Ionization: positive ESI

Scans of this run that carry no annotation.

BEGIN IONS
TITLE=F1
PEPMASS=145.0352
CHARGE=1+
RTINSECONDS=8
56.9652 2
62.9295 2
84.9598 100
85.9633 2
97.0076 3
99.0441 3
102.9703 27
120.9808 14
121.9662 14
122.0193 29
END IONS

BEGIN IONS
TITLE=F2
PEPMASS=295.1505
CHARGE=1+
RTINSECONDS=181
74.0716 3
78.9882 3
81.0699 2
84.0808 6
86.0965 4
107.0854 3
114.0660 2
120.0812 3
277.1418 5
295.1515 100
END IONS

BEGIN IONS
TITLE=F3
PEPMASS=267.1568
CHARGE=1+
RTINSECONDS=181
69.0704 3
81.0699 3
84.0808 4
97.0648 3
100.0757 4
121.0645 4
133.1012 4
231.1383 5
249.1475 3
267.1565 100
END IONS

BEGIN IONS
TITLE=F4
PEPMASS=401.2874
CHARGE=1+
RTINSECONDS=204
70.0656 5
84.0808 6
86.0967 5
89.0596 6
93.0698 3
95.0861 3
109.0654 3
232.9290 4
340.2781 3
401.2877 100
END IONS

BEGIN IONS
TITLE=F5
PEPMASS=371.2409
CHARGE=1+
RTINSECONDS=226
81.0701 3
84.0807 3
86.0965 3
88.0758 3
95.0854 4
107.0852 3
109.1014 3
116.0709 2
121.1017 3
371.2398 100
END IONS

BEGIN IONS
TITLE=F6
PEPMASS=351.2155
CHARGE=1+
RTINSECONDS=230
90.9769 13
93.0702 9
95.0494 9
95.0855 11
107.0853 9
109.0644 9
121.1011 10
145.1010 13
332.1833 12
351.2139 100
END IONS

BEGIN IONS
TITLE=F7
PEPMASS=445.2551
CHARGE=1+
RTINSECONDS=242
55.9349 5
70.0656 10
72.0080 7
81.0700 8
86.0967 7
114.0665 11
119.8380 6
217.2525 6
241.2029 7
445.2577 100
END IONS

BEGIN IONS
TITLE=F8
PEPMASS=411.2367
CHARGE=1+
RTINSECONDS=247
53.9200 4
91.9037 5
93.0700 5
95.0855 8
101.0170 5
105.0701 8
107.0855 5
255.2119 6
393.2234 11
411.2346 100
END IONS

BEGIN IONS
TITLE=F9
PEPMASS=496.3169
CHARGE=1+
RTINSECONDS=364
90.9766 13
139.9505 8
176.0975 6
467.8445 8
496.3145 100
END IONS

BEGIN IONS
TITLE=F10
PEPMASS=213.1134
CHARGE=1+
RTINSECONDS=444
64.9875 5
88.0757 54
88.9527 11
149.9400 10
213.1138 100
END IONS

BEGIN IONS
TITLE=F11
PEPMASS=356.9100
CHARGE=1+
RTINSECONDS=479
90.9767 100
115.9636 8
220.9346 66
288.9223 12
END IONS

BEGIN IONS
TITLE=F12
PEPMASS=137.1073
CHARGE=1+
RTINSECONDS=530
136.0872 18
136.1122 18
137.0458 40
137.0722 6
137.0822 8
137.1075 100
END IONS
